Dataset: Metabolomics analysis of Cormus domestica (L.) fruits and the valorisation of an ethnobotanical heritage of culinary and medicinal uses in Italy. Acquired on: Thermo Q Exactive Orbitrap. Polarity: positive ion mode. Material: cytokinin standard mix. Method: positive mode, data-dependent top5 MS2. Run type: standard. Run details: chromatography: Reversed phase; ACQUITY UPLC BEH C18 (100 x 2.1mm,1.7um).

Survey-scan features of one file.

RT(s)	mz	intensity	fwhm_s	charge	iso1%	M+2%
304	198.128	6.4e5	10	-	-	-
304	347.131	4.7e5	11	-	-	-
304	258.046	4.5e5	11	-	-	-
304	111.117	3.0e5	37	-	-	-
304	329.002	1.4e5	6	-	-	-
304	133.966	1.2e5	4	-	-	-
304	162.992	1.5e6	119	-	-	-
304	135.982	1.3e6	366	-	-	-
304	149.997	5.8e5	262	-	-	-
304	119.987	5.1e5	213	-	-	-
304	157.170	2.5e5	7	-	-	-
304	123.044	2.4e5	168	-	-	-
304	172.988	2.0e5	30	-	-	-
304	321.011	1.9e5	8	-	-	-
304	253.216	1.5e5	7	-	-	-
304	186.149	1.3e5	3	-	-	-
304	149.018	1.2e5	6	-	-	-
304	168.102	1.2e5	11	-	-	-
305	225.073	1.2e5	4	-	-	-
306	303.039	9.4e5	11	-	-	-
306	309.056	4.3e5	11	-	-	-
306	319.011	4.1e5	10	-	-	-
306	259.040	3.9e5	11	-	-	-
306	459.147	3.3e5	8	-	-	-
306	248.113	3.3e5	10	-	-	-
306	250.128	2.5e5	10	-	-	-
306	421.132	1.9e5	9	-	-	-
307	327.005	2.6e5	10	-	-	-
307	350.029	2.4e5	9	-	-	-
307	166.123	1.4e5	11	-	-	-
308	259.152	3.9e5	14	-	-	-
308	229.141	2.3e5	13	-	-	-
308	285.131	1.5e5	6	-	-	-
308	186.045	2.5e5	382	-	-	-
308	119.060	1.9e5	132	-	-	-
308	127.050	1.8e5	87	-	-	-
309	178.159	1.7e5	8	-	-	-
309	146.974	1.5e5	25	-	-	-
309	133.065	1.5e5	51	-	-	-
309	174.988	1.3e5	11	-	-	-
310	504.265	1.6e6	2	-	-	-
310	495.241	1.5e6	3	-	-	-
310	476.306	1.5e6	3	-	-	-
310	490.286	1.3e6	3	-	-	-
310	481.262	1.3e6	3	-	-	-
310	88.968	2.5e5	396	-	-	-
310	254.211	1.6e5	4	-	-	-
310	283.152	1.6e5	24	-	-	-
310	104.071	1.4e5	20	-	-	-
311	125.986	1.3e6	10	-	-	-
311	312.217	2.5e5	10	-	-	-
311	172.988	1.8e5	14	-	-	-
312	243.120	6.1e5	19	-	-	-
312	213.073	1.3e5	7	-	-	-
312	151.008	1.3e5	11	-	-	-
312	202.970	1.2e5	6	-	-	-
312	179.106	2.2e5	44	-	-	-
312	147.044	1.4e5	34	-	-	-
312	244.154	1.3e5	7	-	-	-
312	88.952	1.3e5	10	-	-	-
313	157.978	2.4e5	308	-	-	-
313	202.180	1.9e5	8	-	-	-
313	122.060	1.6e5	45	-	-	-
314	172.133	1.1e6	15	-	-	-
314	211.131	2.2e5	21	-	-	-
314	113.096	2.1e5	98	-	-	-
315	182.190	5.3e5	7	-	-	-
315	194.115	4.7e5	10	-	-	-
315	227.126	2.1e5	75	-	-	-
315	203.128	2.1e5	11	-	-	-
315	208.133	1.9e5	7	-	-	-
315	290.196	1.4e5	6	-	-	-
316	175.060	1.3e5	6	-	-	-
316	228.232	1.2e5	7	-	-	-
317	153.053	1.9e5	69	-	-	-
317	132.065	1.7e5	33	-	-	-
317	125.986	1.3e6	3	-	-	-
317	175.096	1.5e5	11	-	-	-
317	199.011	1.4e5	14	-	-	-
317	153.042	1.1e5	9	-	-	-
318	299.183	2.5e5	3	-	-	-
318	285.131	1.5e5	9	-	-	-
319	166.086	1.4e5	7	-	-	-
319	246.132	1.3e5	9	-	-	-
320	311.146	1.5e5	9	-	-	-
321	265.105	3.0e5	55	-	-	-
321	157.086	3.0e5	20	-	-	-
321	157.047	1.7e5	37	-	-	-
321	201.148	1.5e5	46	-	-	-
321	525.288	1.1e6	2	-	-	-
321	181.029	9.1e5	306	-	-	-
321	143.034	7.1e5	5	-	-	-
321	181.122	4.6e5	20	-	-	-
321	171.102	3.4e5	30	-	-	-
321	157.133	2.1e5	20	-	-	-
321	106.964	1.7e5	29	-	-	-
321	202.970	1.4e5	9	-	-	-
321	225.073	1.3e5	8	-	-	-
322	553.247	1.3e6	3	-	-	-
322	548.291	1.2e6	2	-	-	-
322	539.267	9.4e5	3	-	-	-
322	205.057	1.5e5	11	-	-	-
323	186.222	1.8e5	3	-	-	-
323	116.990	1.5e5	7	-	-	-
323	216.159	1.4e5	16	-	-	-
324	125.986	1.4e6	6	-	-	-
324	165.091	2.8e5	30	-	-	-
324	186.112	1.7e5	16	-	-	-
324	119.060	1.7e5	17	-	-	-
324	231.063	1.6e5	10	-	-	-
324	267.110	1.5e5	4	-	-	-
324	205.083	1.4e5	10	-	-	-
325	338.147	5.5e5	3	-	-	-
325	127.075	4.5e5	16	-	-	-
325	271.152	4.3e5	20	-	-	-
325	244.191	2.0e5	16	-	-	-
325	253.216	1.5e5	9	-	-	-
325	158.118	1.4e5	10	-	-	-
325	169.050	1.2e5	4	-	-	-
326	221.115	4.0e5	19	-	-	-
326	130.123	2.8e5	29	-	-	-
326	181.050	2.1e5	110	-	-	-
326	195.063	5.2e5	19	-	-	-
327	163.075	6.7e5	13	-	-	-
327	274.201	3.0e5	15	-	-	-
327	183.099	2.5e5	10	-	-	-
327	211.132	2.4e5	20	-	-	-
327	120.995	2.0e5	156	-	-	-
327	204.159	1.8e5	12	-	-	-
327	160.990	1.7e5	111	-	-	-
328	213.146	3.7e5	11	-	-	-
328	111.023	2.2e5	7	-	-	-
328	252.129	1.8e5	5	-	-	-
328	141.071	1.5e5	45	-	-	-
329	172.169	1.5e5	11	-	-	-
329	227.089	1.4e5	8	-	-	-
330	232.154	8.2e5	17	-	-	-
330	185.057	1.9e5	8	-	-	-
330	116.990	1.7e5	17	-	-	-
330	128.143	1.6e5	77	-	-	-
330	135.039	1.4e5	20	-	-	-
330	133.959	1.2e5	15	-	-	-
330	127.075	4.2e5	16	-	-	-
330	232.169	2.7e5	3	-	-	-
330	253.084	2.4e5	9	-	-	-
330	149.018	1.4e5	22	-	-	-
330	109.959	1.4e5	8	-	-	-
330	218.139	1.3e5	4	-	-	-
330	276.217	1.3e5	6	-	-	-
331	253.141	1.2e6	9	1	12	-
331	97.065	4.9e5	9	-	-	-
331	255.120	3.8e5	11	-	-	-
331	164.143	2.0e5	10	-	-	-
331	249.045	1.6e5	31	-	-	-
331	146.974	1.5e5	11	-	-	-
331	133.065	1.3e5	7	-	-	-
331	195.113	1.2e5	7	-	-	-
332	178.159	3.9e5	5	-	-	-
332	215.126	3.7e5	37	-	-	-
332	186.185	3.6e5	11	-	-	-
332	201.112	2.0e5	7	-	-	-
332	199.011	1.3e5	7	-	-	-
333	303.141	6.4e5	3	-	-	-
333	287.146	1.3e5	5	-	-	-
333	107.971	1.3e5	7	-	-	-
333	175.096	1.3e5	9	-	-	-
334	310.131	9.7e5	3	-	-	-
334	597.273	7.7e5	3	-	-	-
334	592.317	5.0e5	3	-	-	-
334	244.154	1.8e5	12	-	-	-
334	272.186	1.6e5	7	-	-	-
334	309.167	1.6e5	5	-	-	-
334	214.988	1.4e5	14	-	-	-
334	135.101	1.2e5	14	-	-	-
334	111.022	2.2e5	11	-	-	-
334	166.086	1.4e5	6	-	-	-
334	153.042	1.2e5	10	-	-	-
335	249.110	5.0e5	16	-	-	-
335	118.967	1.4e5	16	-	-	-
335	235.169	1.4e5	24	-	-	-
335	195.138	1.2e5	6	-	-	-
336	139.039	2.0e5	64	-	-	-
336	108.926	1.3e5	7	-	-	-
337	247.012	2.0e5	252	-	-	-
338	167.107	5.4e5	4	-	-	-
338	193.120	2.2e5	9	-	-	-
338	248.149	1.9e5	5	-	-	-
338	276.181	1.8e5	4	-	-	-
338	241.143	1.6e5	6	-	-	-
338	118.982	1.4e5	7	-	-	-
339	174.149	7.0e5	8	-	-	-
339	263.125	4.1e5	10	-	-	-
339	161.060	3.6e5	23	-	-	-
339	156.138	3.3e5	8	-	-	-
339	271.115	2.1e5	21	-	-	-
339	212.164	2.1e5	5	-	-	-
339	144.032	1.4e5	12	-	-	-
339	162.006	1.3e5	7	-	-	-
339	207.159	1.3e6	11	-	-	-
339	103.075	1.3e6	99	-	-	-
339	196.131	5.9e5	9	-	-	-
339	153.070	1.5e5	13	-	-	-
339	129.959	1.5e5	32	-	-	-
340	251.089	3.1e5	11	-	-	-
340	165.090	2.8e5	14	-	-	-
340	111.023	2.1e5	11	-	-	-
340	224.185	1.9e5	5	-	-	-
340	152.008	1.8e5	33	-	-	-
340	89.961	1.5e5	14	-	-	-
340	172.094	1.4e5	6	-	-	-
341	246.133	2.0e5	7	-	-	-
341	244.191	1.7e5	9	-	-	-
342	252.217	9.1e5	9	-	-	-
342	131.107	2.4e5	10	-	-	-
342	202.144	1.6e5	15	-	-	-
342	149.006	1.5e5	14	-	-	-
342	267.110	1.5e5	4	-	-	-
343	159.102	1.9e5	16	-	-	-
343	332.144	8.8e5	3	-	-	-
343	141.091	8.2e5	121	-	-	-
343	118.964	2.0e5	191	-	-	-
344	183.099	2.1e5	6	-	-	-
344	184.973	1.7e5	25	-	-	-
345	267.120	1.5e6	6	1	14	-
345	295.152	4.8e5	13	-	-	-
345	202.180	3.8e5	10	-	-	-
345	172.988	2.3e5	28	-	-	-
345	249.046	1.7e5	7	-	-	-
345	142.123	1.3e5	8	-	-	-
346	199.144	4.9e5	6	-	-	-
346	262.165	4.3e5	6	-	-	-
346	290.196	2.5e5	4	-	-	-
346	255.099	1.8e5	5	-	-	-
346	221.126	1.8e5	4	-	-	-
346	231.084	1.6e5	38	-	-	-
347	342.264	1.1e6	7	1	21	-
347	215.070	6.8e5	7	-	-	-
347	173.117	4.7e5	14	-	-	-
347	237.052	4.5e5	7	-	-	-
347	262.201	4.2e5	6	-	-	-
347	127.075	4.2e5	6	-	-	-
347	198.149	2.3e5	7	-	-	-
347	384.274	2.2e5	3	-	-	-
347	252.128	1.9e5	4	-	-	-
347	153.054	1.9e5	52	-	-	-
347	248.149	1.7e5	5	-	-	-
348	197.078	9.6e5	15	-	-	-
348	220.130	2.9e5	6	-	-	-
348	116.990	1.8e5	6	-	-	-
348	149.018	1.7e5	8	-	-	-
348	202.970	1.4e5	17	-	-	-
348	117.982	1.3e5	8	-	-	-
348	133.065	1.3e5	7	-	-	-
348	101.096	6.6e5	73	-	-	-
348	135.023	3.9e5	352	-	-	-
348	233.115	3.4e5	9	-	-	-
348	225.149	2.1e5	7	-	-	-
348	276.181	2.0e5	9	-	-	-
348	281.100	2.0e5	5	-	-	-
349	180.159	4.9e5	9	-	-	-
349	228.159	2.1e5	7	-	-	-
349	118.982	1.2e5	11	-	-	-
350	208.191	1.2e6	9	-	-	-
350	107.070	1.1e6	13	-	-	-
350	251.185	1.1e6	10	-	-	-
350	125.096	8.8e5	28	-	-	-
350	143.034	6.5e5	22	-	-	-
350	205.083	4.7e5	11	-	-	-
350	287.146	2.5e5	18	-	-	-
350	175.096	2.5e5	20	-	-	-
350	283.152	2.1e5	12	-	-	-
350	96.953	1.7e5	160	-	-	-
350	111.022	1.6e5	6	-	-	-
350	311.147	1.5e5	7	-	-	-
350	132.065	1.5e5	7	-	-	-
350	135.101	1.2e5	6	-	-	-
351	256.191	1.8e5	7	-	-	-
351	151.008	1.5e5	20	-	-	-
351	129.959	1.3e5	7	-	-	-
352	179.107	4.3e5	15	-	-	-
352	181.120	1.5e5	5	-	-	-
352	118.967	1.3e5	7	-	-	-
352	161.961	1.3e5	8	-	-	-
352	351.680	4.6e5	3	-	-	-
352	127.075	3.9e5	7	-	-	-
352	215.158	2.9e5	3	-	-	-
352	247.085	2.1e5	7	-	-	-
352	200.201	1.8e5	5	-	-	-
352	116.990	1.7e5	6	-	-	-
352	209.194	1.4e5	6	-	-	-
353	137.132	6.5e5	10	-	-	-
353	148.976	2.5e5	82	-	-	-
354	184.133	1.9e5	13	-	-	-
354	141.127	1.7e5	11	-	-	-
355	295.152	8.0e5	5	-	-	-
355	237.149	6.1e5	4	-	-	-
355	300.217	4.3e5	3	-	-	-
355	199.094	3.2e5	14	-	-	-
355	280.212	3.0e5	7	-	-	-
355	172.988	2.1e5	11	-	-	-
355	271.263	1.7e5	44	-	-	-
355	157.047	1.6e5	11	-	-	-
356	277.141	1.3e6	4	-	-	-
356	101.060	7.4e5	372	-	-	-
356	205.060	6.9e5	6	-	-	-
356	235.154	4.1e5	7	-	-	-
356	105.070	3.0e5	38	-	-	-
356	291.119	2.2e5	21	-	-	-
356	255.158	2.1e5	12	-	-	-
356	272.186	1.9e5	9	-	-	-
356	255.099	1.8e5	5	-	-	-
356	183.078	1.5e6	6	-	-	-
356	133.101	8.4e5	18	-	-	-
356	239.104	3.3e5	16	-	-	-
356	186.149	2.5e5	35	-	-	-
356	198.149	1.7e5	5	-	-	-
356	150.128	1.4e5	25	-	-	-
356	175.061	1.3e5	6	-	-	-
356	108.926	1.3e5	8	-	-	-
357	191.104	1.2e6	15	-	-	-
357	246.206	9.1e5	10	-	-	-
357	137.025	2.2e5	306	-	-	-
357	178.159	1.5e5	3	-	-	-
357	138.091	1.4e5	17	-	-	-
358	161.096	1.6e6	6	1	12	-
358	201.089	7.7e5	7	-	-	-
358	214.180	5.1e5	15	-	-	-
358	285.131	2.6e5	27	-	-	-
358	276.217	1.9e5	7	-	-	-
358	201.112	1.7e5	5	-	-	-
358	93.070	1.6e5	17	-	-	-
358	144.102	1.6e5	16	-	-	-
359	295.115	1.9e5	18	-	-	-
359	213.160	1.7e5	5	-	-	-
360	255.084	3.8e5	4	-	-	-
360	285.101	2.4e5	12	-	-	-
360	232.154	1.6e5	10	-	-	-
360	89.961	1.6e5	8	-	-	-
360	215.164	1.3e5	7	-	-	-
360	246.170	1.2e5	5	-	-	-
361	149.023	5.4e5	28	-	-	-
361	259.058	2.4e5	3	-	-	-
361	172.988	2.2e5	7	-	-	-
361	235.169	1.3e5	6	-	-	-
361	193.131	5.2e5	8	-	-	-
361	217.047	2.5e5	6	-	-	-
361	177.055	2.2e5	15	-	-	-
361	149.961	1.5e5	10	-	-	-
361	104.071	1.5e5	10	-	-	-
361	171.959	1.5e5	6	-	-	-
362	83.085	7.0e5	82	-	-	-
362	153.127	6.9e5	32	-	-	-
362	155.070	2.3e5	24	-	-	-
362	116.990	2.0e5	14	-	-	-
362	120.020	1.9e5	68	-	-	-
362	93.013	1.5e5	15	-	-	-
362	414.270	1.5e5	11	-	-	-
363	183.099	3.3e5	7	-	-	-
363	212.164	2.3e5	10	-	-	-
364	253.141	1.1e6	12	-	-	-
364	165.091	2.3e5	54	-	-	-
364	188.164	1.7e5	8	-	-	-
364	129.959	1.6e5	9	-	-	-
365	211.132	3.8e5	11	-	-	-
365	156.138	1.3e5	12	-	-	-
365	174.149	4.3e5	12	-	-	-
365	196.130	3.2e5	11	-	-	-
365	163.050	2.3e5	10	-	-	-
366	112.039	1.9e5	46	-	-	-
366	200.128	1.8e5	6	-	-	-
366	238.113	1.7e5	6	-	-	-
366	119.060	1.6e5	6	-	-	-
366	221.078	1.5e5	4	-	-	-
366	249.046	1.5e5	11	-	-	-
367	197.114	1.1e6	7	-	-	-
367	229.086	1.7e5	8	-	-	-
367	205.056	1.6e5	5	-	-	-
368	253.105	1.1e6	7	-	-	-
368	213.109	5.2e5	7	-	-	-
368	233.078	3.6e5	5	-	-	-
368	109.959	1.3e5	12	-	-	-
369	276.181	3.6e5	7	-	-	-
369	224.126	2.8e5	6	-	-	-
369	271.115	2.1e5	14	-	-	-
369	202.144	2.1e5	7	-	-	-
369	248.149	2.0e5	3	-	-	-
369	136.062	1.4e5	46	-	-	-
369	309.167	2.7e5	6	-	-	-
369	225.148	2.3e5	54	-	-	-
369	129.127	1.7e5	11	-	-	-
369	96.044	1.5e5	13	-	-	-
369	295.115	1.4e5	4	-	-	-
370	129.091	9.9e5	7	-	-	-
370	143.034	6.1e5	118	-	-	-
370	167.067	1.7e5	59	-	-	-
370	118.982	1.6e5	28	-	-	-
371	246.170	3.6e5	6	-	-	-
371	228.232	1.6e5	18	-	-	-
372	195.138	1.6e6	5	1	13	-
372	213.149	9.7e5	5	-	-	-
